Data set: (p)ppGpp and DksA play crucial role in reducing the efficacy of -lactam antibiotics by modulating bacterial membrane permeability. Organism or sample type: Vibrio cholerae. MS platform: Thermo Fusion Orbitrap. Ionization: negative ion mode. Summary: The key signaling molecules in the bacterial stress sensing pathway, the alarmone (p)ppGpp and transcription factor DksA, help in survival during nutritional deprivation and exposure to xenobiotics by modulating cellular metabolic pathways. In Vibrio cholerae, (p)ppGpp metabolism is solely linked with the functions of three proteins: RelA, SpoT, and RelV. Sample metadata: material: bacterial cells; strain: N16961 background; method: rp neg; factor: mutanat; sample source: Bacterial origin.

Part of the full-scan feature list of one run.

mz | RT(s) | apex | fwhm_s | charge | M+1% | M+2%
91.0136 | 382 | 1.6e4 | 9 | - | - | -
427.2199 | 382 | 1.4e4 | 9 | - | - | -
307.8959 | 382 | 3.7e3 | 37 | - | - | -
159.8786 | 382 | 3.1e3 | 32 | - | - | -
138.9067 | 382 | 2.5e3 | 16 | - | - | -
104.9537 | 384 | 2.6e4 | 156 | - | - | -
140.9860 | 384 | 1.5e4 | 291 | - | - | -
343.8938 | 384 | 9.7e3 | 227 | - | - | -
90.7730 | 384 | 8.3e3 | 23 | - | - | -
91.2346 | 384 | 6.9e3 | 16 | - | - | -
269.8380 | 384 | 4.0e3 | 50 | - | - | -
554.8906 | 384 | 3.5e3 | 44 | - | - | -
417.8995 | 384 | 2.9e3 | 16 | - | - | -
101.0242 | 386 | 3.6e4 | 12 | - | - | -
357.2147 | 386 | 5.4e3 | 11 | - | - | -
230.9000 | 386 | 4.9e3 | 23 | - | - | -
403.8788 | 386 | 3.6e3 | 46 | - | - | -
238.9371 | 387 | 5.3e3 | 236 | - | - | -
408.8871 | 387 | 4.5e3 | 35 | - | - | -
167.8366 | 387 | 4.4e3 | 50 | - | - | -
456.8788 | 387 | 4.2e3 | 37 | - | - | -
113.9260 | 387 | 4.1e3 | 48 | - | - | -
217.9524 | 387 | 4.1e3 | 16 | - | - | -
548.8738 | 389 | 4.4e3 | 37 | - | - | -
284.9249 | 389 | 4.2e3 | 21 | - | - | -
88.9879 | 389 | 2.9e3 | 25 | - | - | -
176.9520 | 389 | 2.9e3 | 16 | - | - | -
206.9217 | 389 | 2.6e3 | 12 | - | - | -
152.9784 | 391 | 2.0e4 | 190 | - | - | -
91.0143 | 391 | 2.0e4 | 62 | - | - | -
146.9876 | 391 | 5.9e3 | 28 | - | - | -
428.8715 | 391 | 4.1e3 | 19 | - | - | -
191.0197 | 391 | 3.7e3 | 64 | - | - | -
306.9243 | 391 | 3.5e3 | 97 | - | - | -
262.9119 | 391 | 3.3e3 | 18 | - | - | -
128.9594 | 393 | 2.9e4 | 291 | - | - | -
439.8885 | 393 | 8.1e3 | 99 | - | - | -
174.8288 | 393 | 4.3e3 | 14 | - | - | -
193.9519 | 393 | 4.0e3 | 43 | - | - | -
216.8803 | 393 | 3.7e3 | 12 | - | - | -
195.9680 | 393 | 3.6e3 | 11 | - | - | -
644.8514 | 393 | 3.2e3 | 11 | - | - | -
320.8865 | 395 | 7.3e3 | 144 | - | - | -
114.9896 | 395 | 7.0e3 | 32 | - | - | -
507.8760 | 395 | 5.1e3 | 142 | - | - | -
111.0086 | 395 | 4.2e3 | 30 | - | - | -
153.0192 | 396 | 3.3e4 | 7 | - | - | -
523.0851 | 396 | 1.9e4 | 5 | - | - | -
358.1987 | 396 | 1.4e4 | 7 | - | - | -
150.9987 | 396 | 3.1e3 | 14 | - | - | -
332.1617 | 398 | 1.4e4 | 7 | - | - | -
136.8629 | 398 | 9.8e3 | 18 | - | - | -
231.0276 | 398 | 6.4e3 | 7 | - | - | -
199.0976 | 398 | 6.2e3 | 44 | - | - | -
311.0411 | 398 | 5.0e3 | 7 | - | - | -
191.9312 | 398 | 4.5e3 | 27 | - | - | -
127.0763 | 398 | 3.6e3 | 12 | - | - | -
271.8349 | 398 | 2.8e3 | 21 | - | - | -
192.9589 | 400 | 4.8e3 | 158 | - | - | -
272.9122 | 400 | 3.6e3 | 19 | - | - | -
184.9504 | 400 | 3.5e3 | 35 | - | - | -
469.8403 | 400 | 3.2e3 | 16 | - | - | -
461.8815 | 400 | 3.2e3 | 18 | - | - | -
269.2124 | 400 | 3.1e3 | 18 | - | - | -
112.9706 | 400 | 2.9e3 | 12 | - | - | -
330.2036 | 402 | 1.2e4 | 9 | - | - | -
91.0552 | 402 | 6.6e3 | 21 | - | - | -
388.8742 | 402 | 4.7e3 | 28 | - | - | -
159.9818 | 402 | 4.3e3 | 48 | - | - | -
320.9038 | 402 | 2.8e3 | 21 | - | - | -
151.0399 | 402 | 2.8e3 | 12 | - | - | -
211.9181 | 403 | 8.6e3 | 246 | - | - | -
162.9398 | 403 | 4.6e3 | 87 | - | - | -
223.8396 | 403 | 4.2e3 | 12 | - | - | -
143.1076 | 403 | 3.3e3 | 16 | - | - | -
566.9036 | 403 | 2.6e3 | 16 | - | - | -
100.9334 | 405 | 3.2e4 | 48 | - | - | -
159.0662 | 405 | 2.9e4 | 16 | - | - | -
141.0556 | 405 | 2.3e4 | 30 | - | - | -
91.2347 | 405 | 6.3e3 | 28 | - | - | -
286.1775 | 405 | 5.9e3 | 12 | - | - | -
362.1725 | 405 | 5.8e3 | 7 | - | - | -
237.9304 | 405 | 5.7e3 | 18 | - | - | -
365.8836 | 405 | 3.6e3 | 30 | - | - | -
357.8731 | 405 | 3.2e3 | 16 | - | - | -
354.9096 | 405 | 2.8e3 | 14 | - | - | -
174.8279 | 407 | 3.7e3 | 35 | - | - | -
233.0043 | 407 | 3.1e3 | 11 | - | - | -
156.0301 | 407 | 3.1e3 | 16 | - | - | -
88.0120 | 407 | 2.4e3 | 9 | - | - | -
390.2037 | 409 | 3.4e4 | 7 | - | - | -
592.8369 | 409 | 4.0e3 | 44 | - | - | -
617.2252 | 409 | 3.7e3 | 98 | - | - | -
424.9116 | 409 | 3.5e3 | 41 | - | - | -
141.0192 | 409 | 2.7e3 | 12 | - | - | -
101.0242 | 410 | 3.5e4 | 147 | - | - | -
229.9373 | 410 | 5.0e3 | 18 | - | - | -
656.8855 | 410 | 3.9e3 | 19 | - | - | -
666.8417 | 410 | 3.7e3 | 32 | - | - | -
153.8999 | 410 | 3.2e3 | 14 | - | - | -
640.8394 | 410 | 2.7e3 | 14 | - | - | -
134.0471 | 412 | 3.1e4 | 167 | - | - | -
136.8629 | 412 | 5.6e3 | 14 | - | - | -
453.8676 | 412 | 4.2e3 | 48 | - | - | -
115.0147 | 412 | 3.5e3 | 23 | - | - | -
90.9953 | 414 | 1.2e4 | 30 | - | - | -
157.0505 | 414 | 1.2e4 | 163 | - | - | -
468.8970 | 414 | 5.3e3 | 106 | - | - | -
222.9501 | 414 | 4.5e3 | 99 | - | - | -
203.8863 | 414 | 3.8e3 | 21 | - | - | -
344.1829 | 416 | 2.1e4 | 14 | - | - | -
280.9385 | 416 | 7.0e3 | 119 | - | - | -
233.8612 | 416 | 5.6e3 | 126 | - | - | -
269.8451 | 416 | 4.6e3 | 25 | - | - | -
107.9936 | 416 | 4.3e3 | 23 | - | - | -
469.8403 | 416 | 3.6e3 | 11 | - | - | -
136.8629 | 418 | 7.3e3 | 12 | - | - | -
181.9766 | 418 | 5.3e3 | 30 | - | - | -
361.8724 | 418 | 4.1e3 | 18 | - | - | -
589.8428 | 418 | 3.8e3 | 30 | - | - | -
232.9445 | 418 | 3.1e3 | 32 | - | - | -
413.8813 | 418 | 3.0e3 | 11 | - | - | -
90.9927 | 419 | 2.3e4 | 23 | - | - | -
154.0145 | 419 | 1.9e4 | 25 | - | - | -
119.9074 | 419 | 5.1e3 | 67 | - | - | -
146.9439 | 419 | 4.1e3 | 74 | - | - | -
111.0086 | 419 | 3.4e3 | 21 | - | - | -
435.9064 | 419 | 3.1e3 | 19 | - | - | -
389.8924 | 421 | 3.1e3 | 27 | - | - | -
329.8492 | 421 | 2.5e3 | 16 | - | - | -
143.0712 | 423 | 1.3e4 | 277 | - | - | -
114.9896 | 423 | 8.5e3 | 28 | - | - | -
155.0712 | 423 | 8.0e3 | 28 | - | - | -
548.8736 | 423 | 4.9e3 | 11 | - | - | -
127.8701 | 423 | 4.6e3 | 18 | - | - | -
457.8798 | 423 | 3.4e3 | 35 | - | - | -
165.0192 | 425 | 2.4e4 | 12 | - | - | -
507.8759 | 425 | 4.2e3 | 9 | - | - | -
416.8469 | 425 | 3.9e3 | 32 | - | - | -
536.8845 | 425 | 3.9e3 | 27 | - | - | -
226.9093 | 425 | 3.5e3 | 27 | - | - | -
382.5507 | 425 | 3.0e3 | 12 | - | - | -
169.0869 | 426 | 5.0e3 | 101 | - | - | -
100.0038 | 426 | 4.3e3 | 28 | - | - | -
615.8442 | 426 | 3.8e3 | 21 | - | - | -
95.0249 | 426 | 2.9e3 | 12 | - | - | -
271.8351 | 426 | 2.9e3 | 16 | - | - | -
330.2037 | 428 | 2.7e4 | 11 | - | - | -
168.9893 | 428 | 2.6e4 | 89 | - | - | -
92.0076 | 428 | 1.1e4 | 108 | - | - | -
124.0402 | 428 | 4.6e3 | 11 | - | - | -
230.9559 | 430 | 2.2e4 | 241 | - | - | -
401.2407 | 430 | 1.6e4 | 7 | - | - | -
411.8813 | 430 | 1.3e4 | 183 | - | - | -
212.9792 | 430 | 1.3e4 | 99 | - | - | -
384.2508 | 430 | 1.1e4 | 7 | - | - | -
524.6267 | 430 | 5.5e3 | 23 | - | - | -
201.8892 | 430 | 5.2e3 | 163 | - | - | -
330.9209 | 430 | 4.8e3 | 21 | - | - | -
184.9503 | 430 | 3.8e3 | 18 | - | - | -
127.0013 | 430 | 3.5e3 | 53 | - | - | -
244.9717 | 430 | 3.4e3 | 25 | - | - | -
207.0121 | 432 | 2.7e4 | 11 | - | - | -
136.8630 | 432 | 6.6e3 | 9 | - | - | -
126.9791 | 432 | 4.3e3 | 85 | - | - | -
115.0147 | 432 | 3.8e3 | 11 | - | - | -
456.8787 | 432 | 3.0e3 | 11 | - | - | -
321.9045 | 432 | 2.9e3 | 18 | - | - | -
380.1805 | 433 | 1.5e4 | 5 | - | - | -
208.9366 | 435 | 1.2e4 | 193 | - | - | -
199.0976 | 435 | 5.4e3 | 57 | - | - | -
667.8587 | 435 | 4.5e3 | 46 | - | - | -
133.0141 | 435 | 3.5e3 | 39 | - | - | -
524.8490 | 437 | 4.9e3 | 35 | - | - | -
322.8933 | 437 | 3.7e3 | 18 | - | - | -
191.9312 | 437 | 3.5e3 | 9 | - | - | -
201.1133 | 437 | 3.3e3 | 19 | - | - | -
324.8812 | 437 | 3.0e3 | 12 | - | - | -
372.2142 | 439 | 1.9e4 | 5 | - | - | -
167.0349 | 439 | 1.1e4 | 11 | - | - | -
159.9818 | 439 | 3.7e3 | 21 | - | - | -
218.9634 | 439 | 3.5e3 | 41 | - | - | -
307.8562 | 439 | 3.5e3 | 23 | - | - | -
356.9244 | 439 | 3.1e3 | 23 | - | - | -
884.5107 | 441 | 1.3e4 | 7 | - | - | -
378.1674 | 441 | 1.2e4 | 9 | - | - | -
91.2349 | 441 | 8.4e3 | 14 | - | - | -
187.0612 | 441 | 8.2e3 | 11 | - | - | -
90.7729 | 441 | 6.5e3 | 25 | - | - | -
456.8616 | 441 | 6.0e3 | 80 | - | - | -
152.9967 | 441 | 4.6e3 | 9 | - | - | -
149.0242 | 442 | 5.8e3 | 128 | - | - | -
388.8742 | 442 | 5.4e3 | 28 | - | - | -
229.9372 | 442 | 4.4e3 | 14 | - | - | -
200.9195 | 442 | 3.6e3 | 14 | - | - | -
403.8785 | 442 | 3.4e3 | 7 | - | - | -
248.9220 | 444 | 5.0e3 | 23 | - | - | -
289.9344 | 444 | 3.8e3 | 9 | - | - | -
339.8779 | 444 | 3.3e3 | 19 | - | - | -
252.9941 | 444 | 3.2e3 | 16 | - | - | -
146.9441 | 444 | 3.1e3 | 21 | - | - | -
125.0243 | 444 | 3.1e3 | 14 | - | - | -
553.8746 | 444 | 3.1e3 | 14 | - | - | -
328.2244 | 446 | 1.7e4 | 7 | - | - | -
268.0829 | 446 | 1.5e4 | 14 | - | - | -
91.0136 | 446 | 1.5e4 | 21 | - | - | -
91.0116 | 446 | 1.2e4 | 43 | - | - | -
146.9829 | 446 | 6.5e3 | 90 | - | - | -
91.2347 | 446 | 5.5e3 | 14 | - | - | -
143.1076 | 446 | 5.1e3 | 18 | - | - | -
159.9862 | 446 | 3.8e3 | 27 | - | - | -
127.0763 | 446 | 2.9e3 | 7 | - | - | -
186.1135 | 448 | 2.3e4 | 5 | - | - | -
712.8434 | 448 | 2.1e4 | 7 | - | - | -
452.8501 | 448 | 6.5e3 | 80 | - | - | -
184.9159 | 448 | 5.0e3 | 50 | - | - | -
507.8759 | 448 | 4.2e3 | 25 | - | - | -
239.9875 | 448 | 3.6e3 | 19 | - | - | -
232.9351 | 448 | 3.2e3 | 25 | - | - | -
222.9836 | 449 | 3.9e3 | 23 | - | - | -
548.8738 | 449 | 3.1e3 | 14 | - | - | -
123.0086 | 451 | 8.9e3 | 259 | - | - | -
300.1931 | 451 | 7.2e3 | 11 | - | - | -
485.8872 | 451 | 5.1e3 | 78 | - | - | -
136.0402 | 451 | 4.6e3 | 12 | - | - | -
204.9567 | 453 | 1.1e4 | 126 | - | - | -
332.9221 | 453 | 7.4e3 | 126 | - | - | -
267.0100 | 453 | 5.7e3 | 67 | - | - | -
617.2246 | 453 | 3.2e3 | 16 | - | - | -
179.0349 | 455 | 1.3e4 | 21 | - | - | -
233.1548 | 455 | 1.1e4 | 200 | - | - | -
340.2244 | 455 | 1.0e4 | 7 | - | - | -
214.9534 | 455 | 6.9e3 | 69 | - | - | -
146.9875 | 455 | 5.5e3 | 28 | - | - | -
447.9186 | 455 | 5.4e3 | 62 | - | - | -
369.0190 | 455 | 4.9e3 | 21 | - | - | -
147.9700 | 455 | 4.6e3 | 27 | - | - | -
511.8530 | 455 | 3.3e3 | 20 | - | - | -
148.9701 | 457 | 1.9e4 | 305 | - | - | -
91.0143 | 457 | 1.5e4 | 14 | - | - | -
304.9142 | 457 | 9.7e3 | 94 | - | - | -
273.9958 | 457 | 4.1e3 | 21 | - | - | -
354.9096 | 457 | 3.5e3 | 14 | - | - | -
113.0002 | 457 | 3.1e3 | 14 | - | - | -
323.0345 | 458 | 3.5e4 | 11 | - | - | -
200.9976 | 458 | 6.6e3 | 27 | - | - | -
176.9603 | 458 | 5.9e3 | 89 | - | - | -
171.1026 | 458 | 5.4e3 | 94 | - | - | -
76.9878 | 458 | 4.9e3 | 110 | - | - | -
174.8289 | 460 | 5.2e3 | 60 | - | - | -
90.7736 | 460 | 4.4e3 | 12 | - | - | -
500.8531 | 460 | 3.7e3 | 21 | - | - | -
274.0158 | 460 | 3.7e3 | 14 | - | - | -
154.9741 | 462 | 2.8e4 | 167 | - | - | -
114.9896 | 462 | 7.2e3 | 23 | - | - | -
245.9845 | 462 | 6.8e3 | 53 | - | - | -
547.8568 | 462 | 6.0e3 | 57 | - | - | -
644.8517 | 462 | 5.7e3 | 35 | - | - | -
227.9669 | 462 | 5.4e3 | 83 | - | - | -
197.8522 | 462 | 5.2e3 | 39 | - | - | -
656.8858 | 462 | 4.3e3 | 23 | - | - | -
90.9955 | 464 | 1.3e4 | 35 | - | - | -
191.0137 | 464 | 1.1e4 | 101 | - | - | -
480.8864 | 464 | 5.5e3 | 43 | - | - | -
281.0056 | 464 | 5.0e3 | 12 | - | - | -
198.9316 | 464 | 4.7e3 | 16 | - | - | -
592.8367 | 464 | 4.5e3 | 16 | - | - | -
119.9074 | 464 | 4.0e3 | 11 | - | - | -
182.9886 | 465 | 3.5e4 | 51 | - | - | -
358.1986 | 465 | 3.0e4 | 9 | - | - | -
228.9941 | 465 | 1.5e4 | 55 | - | - | -
233.0017 | 465 | 1.0e4 | 14 | - | - | -
150.9986 | 465 | 4.8e3 | 27 | - | - | -
252.9743 | 465 | 4.2e3 | 11 | - | - | -
138.0195 | 467 | 3.4e4 | 11 | - | - | -
195.0639 | 467 | 1.8e4 | 7 | - | - | -
188.9980 | 467 | 1.2e4 | 73 | - | - | -
462.8787 | 467 | 1.2e4 | 135 | - | - | -
219.0306 | 467 | 9.1e3 | 11 | - | - | -
285.0006 | 467 | 8.8e3 | 76 | - | - | -
290.9712 | 467 | 7.0e3 | 30 | - | - | -
135.0311 | 467 | 5.9e3 | 170 | - | - | -
381.8682 | 467 | 5.1e3 | 58 | - | - | -
186.9824 | 467 | 4.7e3 | 25 | - | - | -
520.8377 | 467 | 4.2e3 | 14 | - | - | -
159.9862 | 467 | 3.0e3 | 7 | - | - | -
166.9243 | 469 | 1.1e4 | 225 | - | - | -
392.1829 | 469 | 7.9e3 | 7 | - | - | -
260.0046 | 469 | 6.5e3 | 51 | - | - | -
200.9978 | 469 | 5.6e3 | 12 | - | - | -
91.2349 | 469 | 5.3e3 | 18 | - | - | -
162.9398 | 469 | 4.9e3 | 14 | - | - | -
432.8656 | 469 | 4.3e3 | 34 | - | - | -
90.9925 | 471 | 1.7e4 | 21 | - | - | -
157.0869 | 471 | 1.4e4 | 28 | - | - | -
276.9240 | 471 | 7.4e3 | 67 | - | - | -
204.9246 | 471 | 6.1e3 | 83 | - | - | -
172.8301 | 472 | 1.2e4 | 300 | - | - | -
325.9883 | 472 | 5.6e3 | 25 | - | - | -
90.9932 | 474 | 1.8e4 | 14 | - | - | -
127.0763 | 474 | 1.4e4 | 9 | - | - | -
214.9943 | 474 | 9.0e3 | 60 | - | - | -
277.9908 | 474 | 8.1e3 | 18 | - | - | -
260.9164 | 474 | 8.0e3 | 285 | - | - | -
233.0043 | 474 | 7.5e3 | 28 | - | - | -
367.9188 | 474 | 4.6e3 | 12 | - | - | -
492.8990 | 474 | 4.1e3 | 62 | - | - | -
286.9963 | 476 | 2.2e4 | 69 | - | - | -
91.0144 | 476 | 1.8e4 | 12 | - | - | -
168.0302 | 476 | 1.3e4 | 12 | - | - | -
196.9843 | 476 | 1.1e4 | 53 | - | - | -
143.0348 | 476 | 8.1e3 | 73 | - | - | -
317.8925 | 476 | 7.1e3 | 82 | - | - | -
113.0606 | 476 | 6.6e3 | 92 | - | - | -
185.9112 | 476 | 4.8e3 | 27 | - | - | -
438.8741 | 476 | 4.7e3 | 144 | - | - | -
235.0200 | 476 | 4.5e3 | 14 | - | - | -
352.8537 | 476 | 4.3e3 | 18 | - | - | -
228.9604 | 476 | 3.8e3 | 9 | - | - | -
199.0000 | 478 | 1.6e4 | 27 | - | - | -
401.8525 | 478 | 7.3e3 | 83 | - | - | -
261.0001 | 478 | 5.2e3 | 16 | - | - | -
251.0150 | 478 | 4.7e3 | 12 | - | - | -
172.9412 | 478 | 4.2e3 | 14 | - | - | -
269.1033 | 480 | 2.2e4 | 11 | - | - | -
175.9594 | 480 | 1.4e4 | 231 | - | - | -
221.0043 | 480 | 1.0e4 | 69 | - | - | -
269.0056 | 480 | 8.9e3 | 83 | - | - | -
224.9992 | 480 | 8.3e3 | 67 | - | - | -
198.9226 | 480 | 6.7e3 | 64 | - | - | -
566.9035 | 480 | 5.1e3 | 21 | - | - | -
361.0131 | 480 | 5.0e3 | 11 | - | - | -
231.9436 | 481 | 1.0e4 | 208 | - | - | -
173.0031 | 481 | 9.5e3 | 43 | - | - | -
242.9898 | 481 | 9.2e3 | 41 | - | - | -
146.9873 | 481 | 7.6e3 | 18 | - | - | -
344.9115 | 481 | 7.2e3 | 103 | - | - | -
447.9187 | 481 | 5.9e3 | 30 | - | - | -
249.9050 | 481 | 5.8e3 | 87 | - | - | -
236.9793 | 483 | 1.4e4 | 21 | - | - | -
292.0064 | 483 | 1.1e4 | 73 | - | - | -
412.8991 | 483 | 7.6e3 | 101 | - | - | -
476.8746 | 483 | 5.4e3 | 41 | - | - | -
128.8779 | 483 | 4.0e3 | 16 | - | - | -
211.0000 | 485 | 2.5e4 | 75 | - | - | -
223.0200 | 485 | 2.1e4 | 51 | - | - | -
152.9967 | 485 | 1.4e4 | 23 | - | - | -
289.0120 | 485 | 1.0e4 | 62 | - | - | -
479.8689 | 485 | 7.6e3 | 117 | - | - | -
126.8808 | 485 | 6.5e3 | 261 | - | - | -
227.9668 | 485 | 5.7e3 | 34 | - | - | -
299.0162 | 485 | 5.6e3 | 80 | - | - | -
154.9327 | 485 | 5.0e3 | 21 | - | - | -
245.8931 | 485 | 4.3e3 | 23 | - | - | -
216.9930 | 487 | 1.7e4 | 14 | - | - | -
153.0556 | 487 | 1.7e4 | 9 | - | - | -
254.9899 | 487 | 9.5e3 | 73 | - | - | -
656.8854 | 487 | 5.4e3 | 16 | - | - | -
169.0869 | 487 | 3.8e3 | 7 | - | - | -
261.1345 | 488 | 3.7e4 | 9 | - | - | -
183.0049 | 488 | 1.5e4 | 11 | - | - | -
297.1345 | 488 | 1.4e4 | 11 | - | - | -
336.0126 | 488 | 5.3e3 | 25 | - | - | -
369.9024 | 488 | 4.2e3 | 27 | - | - | -
230.9874 | 490 | 1.2e4 | 18 | - | - | -
193.0094 | 490 | 8.0e3 | 30 | - | - | -
224.9792 | 490 | 7.5e3 | 30 | - | - | -
222.9836 | 490 | 5.6e3 | 34 | - | - | -
291.9864 | 492 | 1.0e4 | 20 | - | - | -
181.9174 | 492 | 9.8e3 | 140 | - | - | -
598.8540 | 492 | 7.0e3 | 92 | - | - | -
498.9160 | 492 | 6.9e3 | 37 | - | - | -
305.0231 | 494 | 3.5e4 | 75 | - | - | -
394.8910 | 494 | 2.9e4 | 249 | - | - | -
160.9760 | 494 | 1.7e4 | 302 | - | - | -
207.0050 | 494 | 1.4e4 | 80 | - | - | -
219.0051 | 494 | 1.0e4 | 28 | - | - | -
164.0352 | 494 | 9.6e3 | 11 | - | - | -
159.0073 | 494 | 9.6e3 | 76 | - | - | -
257.0055 | 494 | 9.6e3 | 57 | - | - | -
193.0506 | 494 | 9.2e3 | 12 | - | - | -
213.0156 | 494 | 8.8e3 | 21 | - | - | -
237.0357 | 494 | 7.4e3 | 37 | - | - | -
329.0068 | 494 | 6.9e3 | 32 | - | - | -
468.8970 | 494 | 6.2e3 | 20 | - | - | -
427.0047 | 494 | 5.0e3 | 20 | - | - | -
327.9213 | 496 | 2.2e4 | 126 | - | - | -
275.0162 | 496 | 8.0e3 | 27 | - | - | -
229.0102 | 496 | 7.7e3 | 50 | - | - | -
172.9579 | 496 | 7.2e3 | 101 | - | - | -
400.9095 | 496 | 6.1e3 | 152 | - | - | -
225.9267 | 496 | 6.0e3 | 152 | - | - | -
237.0157 | 496 | 4.7e3 | 12 | - | - | -
302.9912 | 497 | 1.0e4 | 37 | - | - | -
248.9994 | 497 | 7.8e3 | 55 | - | - | -
321.9970 | 497 | 7.7e3 | 25 | - | - | -
234.9119 | 497 | 6.5e3 | 73 | - | - | -
372.9942 | 497 | 4.4e3 | 32 | - | - | -
319.0025 | 499 | 2.8e4 | 75 | - | - | -
236.9993 | 499 | 6.9e3 | 51 | - | - | -
